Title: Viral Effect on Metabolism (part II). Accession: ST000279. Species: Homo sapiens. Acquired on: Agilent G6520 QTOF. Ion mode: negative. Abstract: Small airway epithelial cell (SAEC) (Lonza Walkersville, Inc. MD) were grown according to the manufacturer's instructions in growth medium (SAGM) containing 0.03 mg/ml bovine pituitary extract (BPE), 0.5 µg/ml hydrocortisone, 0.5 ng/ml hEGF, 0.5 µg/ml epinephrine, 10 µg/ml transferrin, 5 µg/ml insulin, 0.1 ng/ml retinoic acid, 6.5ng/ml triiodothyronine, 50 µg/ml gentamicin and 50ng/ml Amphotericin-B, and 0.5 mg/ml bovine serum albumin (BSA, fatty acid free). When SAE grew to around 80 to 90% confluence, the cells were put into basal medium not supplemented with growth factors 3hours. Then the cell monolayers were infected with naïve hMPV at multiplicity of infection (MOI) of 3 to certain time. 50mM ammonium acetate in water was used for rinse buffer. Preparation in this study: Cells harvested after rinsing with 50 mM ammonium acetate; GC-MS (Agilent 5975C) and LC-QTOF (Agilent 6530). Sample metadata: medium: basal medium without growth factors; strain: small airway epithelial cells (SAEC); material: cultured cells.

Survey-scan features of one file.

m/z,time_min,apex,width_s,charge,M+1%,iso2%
265.148,0.17,1.7e5,6,1,14,5
293.179,0.17,5.5e4,6,1,16,6
221.028,0.17,2.7e4,6,1,14,7
235.043,0.17,2.1e4,6,1,15,-
321.209,0.17,8.6e3,6,1,19,-
311.169,0.17,8.4e3,6,1,22,-
325.184,0.17,7.7e3,6,-,-,-
207.013,0.17,6.2e3,6,-,-,-
297.152,0.17,4.1e3,7,1,26,-
269.247,0.17,3.4e3,97,-,-,-
325.021,0.42,4.5e3,93,-,-,-
249.030,0.54,8.2e3,17,-,-,-
249.028,0.55,8.5e3,30,-,-,-
249.030,0.84,8.4e3,8,-,-,-
291.102,1.04,2.8e3,63,-,-,-
330.986,1.14,2.8e3,56,-,-,-
263.043,1.22,3.3e3,71,-,-,-
262.074,1.22,2.7e3,98,-,-,-
263.043,1.35,3.7e3,36,-,-,-
230.991,1.39,3.0e3,21,-,-,-
249.028,1.42,9.2e3,50,-,-,-
230.994,1.62,3.1e3,20,-,-,-
336.327,1.65,2.5e4,7,1,25,4
426.357,1.65,8.6e3,7,1,31,-
242.177,1.65,8.5e3,7,-,-,-
396.347,1.65,6.6e3,7,1,30,-
366.337,1.65,3.7e3,7,-,-,-
225.080,1.69,5.4e3,98,-,-,-
607.384,1.74,2.3e4,8,1,38,-
755.457,1.74,1.0e4,6,1,43,-
448.265,1.74,8.9e3,6,-,-,-
414.254,1.74,8.3e3,9,-,-,-
781.472,1.74,5.7e3,6,1,48,-
564.344,1.74,5.1e3,8,-,-,-
773.467,1.74,4.9e3,6,1,47,-
633.395,1.74,4.6e3,6,-,-,-
592.334,1.74,4.3e3,19,1,62,36
590.355,1.74,3.9e3,7,-,-,-
477.302,1.74,3.3e3,5,-,-,-
783.447,1.74,3.0e3,6,-,-,-
428.265,1.74,2.7e3,8,-,-,-
757.441,1.74,2.6e3,6,-,-,-
799.483,1.74,2.6e3,6,-,-,-
432.265,1.75,9.8e3,9,-,-,-
461.291,1.75,8.6e3,19,-,-,-
475.303,1.75,7.7e3,11,-,-,-
609.360,1.75,6.5e3,9,-,-,-
625.396,1.75,5.2e3,12,-,-,-
446.272,1.75,4.8e3,8,-,-,-
391.241,1.75,4.7e3,6,-,-,-
334.147,1.75,4.6e3,9,-,-,-
462.283,1.75,4.5e3,17,-,-,-
502.255,1.75,4.4e3,9,-,-,-
661.372,1.75,4.2e3,10,-,-,-
377.191,1.75,4.1e3,8,1,31,-
474.273,1.75,4.0e3,18,-,-,-
318.149,1.75,3.7e3,10,-,-,-
361.193,1.75,3.6e3,10,-,-,-
565.335,1.75,3.3e3,8,-,-,-
430.252,1.75,3.2e3,16,-,-,-
491.298,1.75,3.1e3,7,-,-,-
488.275,1.75,3.1e3,4,-,-,-
621.353,1.75,2.9e3,17,-,-,-
647.368,1.75,2.9e3,8,-,-,-
531.293,1.75,2.8e3,4,-,-,-
392.238,1.75,2.7e3,10,-,-,-
539.313,1.75,2.7e3,11,-,-,-
418.255,1.77,6.0e3,11,-,-,-
463.289,1.77,5.6e3,5,-,-,-
617.357,1.77,3.5e3,11,-,-,-
529.293,1.77,3.2e3,17,-,-,-
262.077,1.77,2.9e3,9,-,-,-
388.136,1.77,2.9e3,10,-,-,-
636.361,1.77,2.7e3,19,-,-,-
486.259,1.77,2.6e3,9,-,-,-
291.105,1.79,5.6e3,13,-,-,-
457.291,1.79,3.2e3,17,-,-,-
271.030,1.79,3.0e3,8,-,-,-
757.430,1.79,3.0e3,9,-,-,-
444.258,1.79,3.0e3,11,-,-,-
538.327,1.79,2.9e3,19,-,-,-
249.034,1.80,7.4e3,9,-,-,-
304.171,1.80,5.2e3,19,-,-,-
445.274,1.80,3.0e3,11,-,-,-
574.315,1.80,2.8e3,10,-,-,-
416.270,1.82,2.1e4,17,1,30,-
473.286,1.82,6.2e3,22,-,-,-
470.257,1.82,5.7e3,16,-,-,-
325.024,1.82,3.6e3,7,-,-,-
406.247,1.82,2.6e3,13,-,-,-
275.221,1.84,1.4e4,9,1,18,-
447.276,1.84,7.7e3,21,-,-,-
515.294,1.84,5.0e3,18,-,-,-
472.257,1.84,3.9e3,14,-,-,-
165.023,1.84,3.8e3,13,-,-,-
494.296,1.84,3.7e3,16,-,-,-
497.279,1.84,3.5e3,18,-,-,-
261.129,1.84,3.3e3,23,-,-,-
471.272,1.84,3.1e3,22,-,-,-
257.047,1.84,2.7e3,15,-,-,-
318.263,1.84,2.6e3,10,-,-,-
471.267,1.85,3.9e3,13,-,-,-
599.378,1.90,6.9e3,18,1,36,-
635.360,1.90,5.8e3,19,-,-,-
663.342,1.90,5.8e3,7,1,45,52
517.290,1.90,5.5e3,19,-,-,-
513.297,1.90,5.2e3,13,-,-,-
514.302,1.90,4.6e3,12,-,-,-
637.347,1.90,3.4e3,13,1,44,49
624.407,1.90,3.3e3,17,-,-,-
490.299,1.90,3.1e3,16,-,-,-
581.369,1.92,2.3e4,19,1,39,-
459.311,1.92,1.6e4,17,-,-,-
487.284,1.92,1.3e4,16,1,37,64
449.291,1.92,1.1e4,19,-,-,-
435.287,1.92,8.9e3,17,-,-,-
591.337,1.92,8.0e3,18,-,-,-
609.348,1.92,7.1e3,10,1,39,26
463.298,1.92,6.9e3,13,1,33,22
365.227,1.92,6.1e3,18,1,29,-
460.308,1.92,5.3e3,12,-,-,-
503.284,1.92,4.9e3,20,-,-,-
583.351,1.92,4.4e3,19,-,-,-
511.311,1.92,4.2e3,16,1,47,-
445.290,1.92,3.9e3,11,-,-,-
450.309,1.92,3.8e3,12,-,-,-
502.340,1.92,3.7e3,9,-,-,-
537.336,1.92,3.1e3,13,-,-,-
364.239,1.92,3.0e3,17,-,-,-
505.284,1.92,2.7e3,16,-,-,-
419.263,1.92,2.7e3,10,-,-,-
433.296,1.94,6.3e4,14,1,28,-
407.280,1.94,2.0e4,18,1,30,-
390.254,1.94,1.4e4,14,-,-,-
476.336,1.94,7.8e3,9,-,-,-
347.214,1.94,4.7e3,17,-,-,-
415.278,1.94,2.6e3,14,-,-,-
565.324,1.94,2.6e3,13,-,-,-
563.352,1.94,2.6e3,22,-,-,-
436.285,1.94,2.5e3,11,-,-,-
477.328,1.95,3.7e3,8,-,-,-
571.495,1.95,2.6e3,10,1,37,45
599.526,1.97,5.1e3,11,1,48,42
391.252,1.97,4.9e3,12,-,-,-
591.582,1.97,4.0e3,11,1,56,-
242.177,1.99,1.4e4,15,1,17,-
396.347,1.99,8.3e3,16,1,32,-
535.520,1.99,4.3e3,10,1,39,-
627.557,1.99,3.7e3,10,1,37,31
273.241,1.99,3.3e3,11,-,-,-
366.337,2.00,2.0e4,13,1,27,-
157.124,2.00,1.4e4,18,-,-,-
426.358,2.00,1.2e4,16,1,29,-
563.551,2.00,7.6e3,10,1,41,11
336.327,2.02,1.6e5,12,1,24,4
308.296,2.02,8.4e3,12,-,-,-
223.134,2.02,3.1e3,15,-,-,-
334.311,2.04,2.6e3,14,1,35,-
205.160,2.07,3.1e3,13,-,-,-
123.012,2.09,8.6e3,23,-,-,-
165.979,2.15,2.8e3,16,-,-,-
154.947,2.20,3.6e4,17,-,-,-
233.044,2.20,1.5e4,17,1,14,-
173.957,2.20,5.4e3,17,-,-,-
116.961,2.20,4.9e3,26,-,-,-
156.947,2.20,3.9e3,18,-,-,-
255.026,2.20,3.6e3,16,-,-,-
291.102,2.20,3.3e3,19,-,-,-
215.037,2.20,2.6e3,20,-,-,-
172.958,2.22,4.9e4,17,-,-,-
247.047,2.22,2.0e4,14,1,15,-
326.186,2.22,1.2e4,14,-,-,-
253.020,2.22,8.7e3,17,-,-,-
227.073,2.22,6.2e3,13,-,-,-
165.023,2.22,5.5e3,22,-,-,-
183.010,2.22,5.0e3,17,-,-,-
365.109,2.22,4.4e3,17,-,-,-
155.947,2.22,4.2e3,17,-,-,-
279.148,2.22,3.8e3,13,-,-,-
241.086,2.22,3.7e3,6,-,-,-
277.907,2.22,3.4e3,14,-,-,-
281.134,2.22,3.2e3,16,-,-,-
248.054,2.22,3.2e3,13,-,-,-
463.179,2.22,3.0e3,15,-,-,-
127.948,2.22,2.8e3,12,-,-,-
285.205,2.22,2.6e3,21,-,-,-
265.148,2.24,1.2e6,13,1,13,5
293.179,2.24,4.0e5,13,1,15,6
221.028,2.24,2.4e5,13,1,13,6
235.043,2.24,1.5e5,13,1,14,6
311.168,2.24,6.6e4,14,1,20,8
325.184,2.24,5.3e4,14,1,19,8
207.012,2.24,5.0e4,13,1,14,8
321.210,2.24,5.0e4,13,1,19,9
249.057,2.24,4.4e4,14,1,17,8
297.153,2.24,3.2e4,13,1,20,8
261.059,2.24,1.9e4,13,-,-,-
136.937,2.24,9.2e3,17,-,-,-
347.168,2.24,8.2e3,14,1,32,-
305.140,2.24,5.6e3,11,1,22,-
185.027,2.24,5.5e3,14,-,-,-
263.064,2.24,5.1e3,13,-,-,-
262.068,2.24,4.2e3,18,-,-,-
361.184,2.24,4.2e3,17,-,-,-
309.172,2.24,4.0e3,10,-,-,-
351.099,2.24,3.5e3,19,-,-,-
279.142,2.24,3.4e3,7,-,-,-
156.993,2.24,2.9e3,16,-,-,-
225.059,2.25,2.2e4,13,1,14,-
339.199,2.25,1.3e4,15,1,25,14
237.094,2.25,1.1e4,15,1,14,-
239.075,2.25,7.5e3,14,-,-,-
253.085,2.25,4.9e3,7,1,22,-
157.065,2.25,4.5e3,13,-,-,-
213.058,2.25,4.1e3,11,-,-,-
271.226,2.25,3.9e3,17,-,-,-
196.997,2.25,3.7e3,11,-,-,-
351.104,2.25,3.5e3,9,-,-,-
337.227,2.25,3.0e3,28,-,-,-
133.000,2.25,2.7e3,17,-,-,-
269.243,2.27,5.5e3,23,-,-,-
168.965,2.27,4.1e3,21,-,-,-
333.163,2.27,3.2e3,14,-,-,-
186.973,2.29,9.8e3,18,1,16,-
174.956,2.29,4.4e3,18,-,-,-
1033.988,2.30,1.6e4,25,1,23,-
121.030,2.30,6.5e3,20,-,-,-
194.940,2.34,3.6e3,18,-,-,-
283.264,2.35,6.8e4,21,1,21,3
232.924,2.35,5.6e3,16,-,-,-
137.028,2.35,4.8e3,15,-,-,-
292.891,2.35,3.9e3,11,-,-,-
119.036,2.37,1.6e5,17,1,7,-
982.991,2.37,1.1e5,15,1,20,4
966.997,2.37,7.2e4,15,1,19,-
966.000,2.37,5.4e4,16,-,-,-
996.011,2.37,2.8e4,18,1,24,5
125.008,2.37,1.6e4,11,-,-,-
955.971,2.37,1.3e4,15,1,22,37
253.217,2.37,9.1e3,21,-,-,-
882.997,2.37,3.7e3,15,1,24,-
715.973,2.37,3.6e3,13,-,-,-
312.987,2.37,3.2e3,17,-,-,-
196.995,2.37,3.2e3,10,-,-,-
940.001,2.39,2.5e4,13,1,19,-
116.928,2.39,8.2e3,15,-,-,-
1015.985,2.39,2.6e3,17,-,-,-
271.029,2.40,4.3e3,41,-,-,-
235.181,2.42,1.5e4,5,-,-,-
233.154,2.44,2.1e4,4,-,-,-
433.294,2.45,5.7e3,11,1,39,-
407.278,2.47,3.4e3,17,1,35,-
844.946,2.55,4.8e3,9,1,23,-
794.949,2.57,5.6e3,11,1,17,-
744.952,2.62,3.8e3,14,-,-,-
694.955,2.65,3.0e3,16,-,-,-
644.959,2.65,2.6e3,21,-,-,-
263.044,2.67,3.2e3,15,-,-,-
544.964,2.79,2.5e3,29,-,-,-
844.945,2.80,2.7e3,36,1,24,-
263.048,2.82,2.9e3,6,-,-,-
207.070,2.84,1.5e5,270,-,-,-
285.046,2.84,1.2e4,266,-,-,-
794.948,2.85,3.4e3,17,1,20,-
744.952,2.89,2.6e3,25,-,-,-
286.102,2.90,5.3e3,266,-,-,-
263.044,2.90,3.0e3,35,-,-,-
280.986,3.00,3.6e3,55,-,-,-
325.023,3.09,3.8e3,51,-,-,-
194.057,3.10,2.8e3,63,-,-,-
209.069,3.12,9.6e3,264,-,-,-
230.989,3.14,4.3e3,62,-,-,-
208.071,3.17,2.0e4,267,-,-,-
59.015,3.17,1.0e4,269,-,-,-
351.222,3.22,3.8e3,10,1,26,-
395.247,3.22,2.6e3,9,1,26,28
421.226,3.25,7.2e3,9,1,25,12
321.210,3.27,6.6e3,13,-,-,-
381.231,3.27,2.9e3,10,-,-,-
180.992,3.29,3.7e3,63,-,-,-
377.232,3.32,3.3e3,8,-,-,-
307.194,3.34,4.7e3,8,1,19,-
248.973,3.40,2.1e4,105,-,-,-
309.175,3.40,2.8e3,9,-,-,-
293.179,3.44,2.9e4,16,1,18,7
245.043,3.44,1.1e4,54,1,14,-
349.205,3.47,7.9e3,9,1,22,16
394.975,3.47,3.3e3,50,-,-,-
279.162,3.47,3.2e3,10,-,-,-
330.984,3.49,3.4e3,213,-,-,-
130.993,3.52,3.7e3,78,-,-,-
134.047,3.54,5.8e3,22,1,14,-
339.199,3.55,4.5e3,13,1,22,-
283.068,3.57,3.7e3,10,-,-,-
263.047,3.57,2.8e3,8,-,-,-
265.148,3.60,8.0e4,25,-,-,-
285.100,3.62,3.1e4,266,-,-,-
253.074,3.62,9.7e3,269,-,-,-
280.986,3.62,4.0e3,164,-,-,-
367.358,3.62,3.4e3,13,-,-,-
325.183,3.64,1.2e4,11,1,23,7
275.106,3.64,3.5e3,255,-,-,-
263.045,3.67,2.8e3,22,-,-,-
311.168,3.74,9.1e3,13,1,20,12
225.080,3.85,5.9e3,265,-,-,-
297.153,3.85,3.5e3,14,1,32,-
230.990,3.89,5.0e3,43,-,-,-
311.296,3.97,5.6e3,12,1,24,-
249.030,3.99,9.7e3,120,-,-,-
263.044,3.99,3.0e3,20,-,-,-
180.992,4.00,4.4e3,182,-,-,-
241.074,4.09,5.2e3,20,1,17,-
379.251,4.19,5.0e3,13,1,36,-
251.096,4.19,4.6e3,12,1,16,-
130.993,4.19,4.0e3,170,-,-,-
283.264,4.20,2.4e5,13,1,19,3
281.248,4.32,8.9e3,24,1,21,-
269.248,4.35,9.5e3,15,1,21,-
193.054,4.40,1.9e4,261,-,-,-
211.065,4.42,4.5e3,255,-,-,-
365.109,4.44,4.1e3,259,-,-,-
339.034,4.44,3.5e3,117,-,-,-
351.221,4.49,4.2e3,14,1,25,-
255.233,4.50,2.0e5,15,1,17,2
233.002,4.64,2.6e3,68,-,-,-
249.029,4.69,1.1e4,68,-,-,-
248.973,4.70,3.6e4,36,1,4,-
241.217,4.70,1.1e4,20,1,20,-
227.202,4.85,2.1e4,15,1,18,3
230.990,4.89,3.8e3,47,-,-,-
263.043,4.90,3.0e3,40,-,-,-
287.100,4.95,2.8e3,155,-,-,-
313.218,5.02,1.2e4,14,1,25,-
194.056,5.20,2.7e3,199,-,-,-
303.233,5.22,8.0e3,13,-,-,-
301.217,5.22,4.6e3,20,1,32,-
983.993,5.25,1.6e4,4,-,-,-
1040.038,5.25,1.6e4,4,1,21,-
1176.235,5.25,1.3e4,4,1,37,-
199.171,5.25,1.2e4,13,1,16,-
269.247,5.25,3.5e3,126,-,-,-
196.996,5.25,2.6e3,63,-,-,-
299.202,5.29,1.9e4,12,1,26,-
202.054,5.47,4.5e3,253,-,-,-
230.991,5.47,4.0e3,29,-,-,-
248.049,5.60,2.8e3,55,-,-,-
325.021,5.65,5.1e3,189,-,-,-
171.139,5.70,8.7e3,27,1,15,-
263.044,5.75,3.5e3,95,-,-,-
230.990,5.77,3.8e3,17,-,-,-
235.044,5.84,3.5e3,83,-,-,-
247.046,5.85,1.8e4,232,-,-,-
221.030,5.85,4.4e3,48,-,-,-
255.025,5.85,2.6e3,49,-,-,-
233.046,5.87,1.1e4,262,-,-,-
339.034,5.89,3.9e3,126,-,-,-
607.382,5.90,2.7e3,238,-,-,-
157.123,5.94,1.2e4,19,1,11,-
271.028,5.97,3.4e3,242,-,-,-
262.074,5.97,2.7e3,254,-,-,-
230.990,5.99,3.8e3,28,-,-,-
271.084,6.05,6.7e3,258,-,-,-
351.094,6.05,4.5e3,249,-,-,-
249.031,6.14,9.9e3,39,-,-,-
274.054,6.17,4.5e3,232,-,-,-
325.184,6.19,2.7e3,92,1,25,-
143.108,6.20,1.0e4,16,1,11,-
345.089,6.20,3.0e3,227,-,-,-
291.102,6.27,2.7e3,69,-,-,-
280.986,6.45,2.8e3,40,-,-,-
372.108,6.48,3.0e3,14,-,-,-
352.038,6.48,2.7e3,15,-,-,-
61.989,6.50,7.1e3,17,-,-,-
263.043,6.60,2.9e3,20,-,-,-
230.991,6.63,3.7e3,27,-,-,-
267.146,6.72,2.9e3,15,-,-,-
249.029,6.75,9.4e3,17,-,-,-
311.169,6.77,2.6e3,91,-,-,-
220.065,6.80,2.6e3,24,-,-,-
274.055,6.83,4.1e3,25,-,-,-
247.048,6.87,1.6e4,29,-,-,-
325.021,6.87,4.3e3,18,-,-,-
115.087,6.92,4.0e3,4,-,-,-
171.150,6.92,3.8e3,4,-,-,-
286.114,6.93,5.5e3,4,-,-,-
365.120,6.93,3.7e3,4,-,-,-
275.118,6.93,3.3e3,5,-,-,-
281.260,6.93,3.1e3,5,-,-,-
207.082,6.95,1.5e5,5,1,14,5
248.985,6.95,1.6e4,5,-,-,-
253.032,6.95,6.8e3,5,1,21,-
225.092,6.95,6.5e3,5,-,-,-
266.163,6.95,5.1e3,5,-,-,-
325.033,6.95,4.7e3,4,-,-,-
131.005,6.95,3.5e3,4,-,-,-
61.999,6.95,2.6e3,4,-,-,-
176.057,6.97,2.9e4,5,-,-,-
172.969,6.97,2.0e4,5,-,-,-
193.066,6.97,1.8e4,5,1,16,-
283.276,6.97,1.3e4,5,-,-,-
